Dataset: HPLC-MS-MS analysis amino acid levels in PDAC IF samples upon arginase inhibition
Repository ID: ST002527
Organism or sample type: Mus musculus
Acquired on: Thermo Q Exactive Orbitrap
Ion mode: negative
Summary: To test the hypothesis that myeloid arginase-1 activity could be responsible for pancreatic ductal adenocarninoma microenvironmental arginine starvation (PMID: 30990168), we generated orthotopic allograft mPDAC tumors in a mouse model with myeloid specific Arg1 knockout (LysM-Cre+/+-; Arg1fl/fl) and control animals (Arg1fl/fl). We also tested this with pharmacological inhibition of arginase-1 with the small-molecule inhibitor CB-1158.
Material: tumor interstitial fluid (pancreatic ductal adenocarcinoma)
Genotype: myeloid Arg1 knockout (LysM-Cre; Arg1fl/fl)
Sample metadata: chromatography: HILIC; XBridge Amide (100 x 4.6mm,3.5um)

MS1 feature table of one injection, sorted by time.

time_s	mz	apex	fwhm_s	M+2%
376	239.0771	5.5e4	53	-
376	285.1106	5.1e4	6	-
376	254.9472	4.4e4	10	-
376	171.8477	3.9e4	10	-
376	296.9290	3.6e4	10	-
376	254.9194	3.4e4	7	-
376	176.8959	2.7e4	7	-
376	148.0616	2.7e4	100	-
376	294.9311	2.7e4	10	-
376	143.0543	2.3e4	99	-
377	272.9437	4.9e5	10	-
377	165.0194	2.1e5	9	-
377	222.7649	1.7e5	9	-
377	236.0928	1.7e5	6	-
377	178.8154	1.7e5	11	-
377	249.9907	1.6e5	11	-
377	169.8497	1.5e5	10	-
377	487.1481	1.5e5	9	-
377	266.7406	1.4e5	9	-
377	268.7393	1.4e5	10	-
377	224.7628	1.3e5	7	-
377	271.9597	1.1e5	11	-
377	173.1184	1.1e5	10	-
377	176.8174	1.1e5	11	-
377	253.9670	7.0e4	11	-
377	226.9560	7.0e4	11	-
377	263.0592	6.5e4	7	-
377	216.9538	6.4e4	11	-
377	220.7670	6.4e4	9	-
377	180.8130	6.3e4	11	-
377	228.9539	6.3e4	11	-
377	218.9518	6.3e4	11	-
377	255.9648	6.1e4	11	-
377	270.7377	5.8e4	6	-
377	176.9048	5.7e4	7	-
377	174.0560	5.6e4	10	-
377	174.9068	5.4e4	9	-
377	264.7420	5.2e4	7	-
377	156.9845	5.1e4	61	-
377	206.7890	4.5e4	7	-
377	130.0662	4.0e4	7	-
377	140.9865	3.7e4	20	-
377	139.0513	3.5e4	190	-
377	468.3050	3.3e4	6	-
377	281.9440	2.3e4	7	-
377	126.0199	1.9e4	7	-
379	136.8916	3.6e5	4	-
379	283.1914	2.4e5	9	-
379	142.9173	1.4e5	7	-
379	140.9193	1.3e5	7	-
379	96.9696	6.8e4	7	-
379	268.1554	4.1e4	6	-
379	311.1865	4.1e4	9	-
379	80.9139	3.7e4	12	-
380	206.0823	3.4e5	9	-
380	369.2287	1.4e5	7	-
380	128.0176	1.3e5	9	-
380	405.2056	7.4e4	6	-
380	266.1607	6.4e4	7	-
380	216.1094	6.4e4	6	-
380	162.8390	5.7e4	9	-
380	243.0274	3.4e4	26	-
380	157.0055	2.4e4	29	-
380	213.1498	1.6e4	10	-
381	166.0510	2.3e5	10	-
381	281.1757	6.9e4	9	-
381	138.0562	6.4e4	10	-
381	293.1757	5.2e4	10	-
381	170.0824	4.9e4	10	-
381	276.1058	4.2e4	7	-
381	242.1165	3.3e4	10	-
381	210.0563	3.2e4	10	-
381	89.0374	2.6e4	21	-
381	180.0378	2.3e4	95	-
381	201.1131	2.2e4	10	-
383	204.0434	3.8e5	10	33
383	150.0561	1.7e5	11	-
383	127.0401	8.1e4	21	-
383	245.0930	6.3e4	10	-
383	142.0147	4.2e4	16	-
383	380.0662	3.8e4	6	-
383	298.0698	3.1e4	6	-
383	112.9993	3.0e4	21	-
383	195.0663	2.7e4	7	-
383	122.0612	2.5e4	9	-
384	287.0884	3.3e5	9	-
384	192.0667	3.3e5	9	-
384	100.0039	2.4e5	35	-
384	347.0259	1.5e5	7	-
384	138.0935	8.8e4	59	-
384	174.0408	8.4e4	19	-
384	163.0402	7.9e4	9	-
384	290.0631	7.8e4	9	-
384	141.0111	7.6e4	6	-
384	185.0037	5.4e4	21	-
384	274.0205	4.9e4	10	-
384	210.0176	4.6e4	20	-
384	202.9874	4.3e4	37	-
384	138.9876	3.8e4	37	-
384	300.9216	3.8e4	11	-
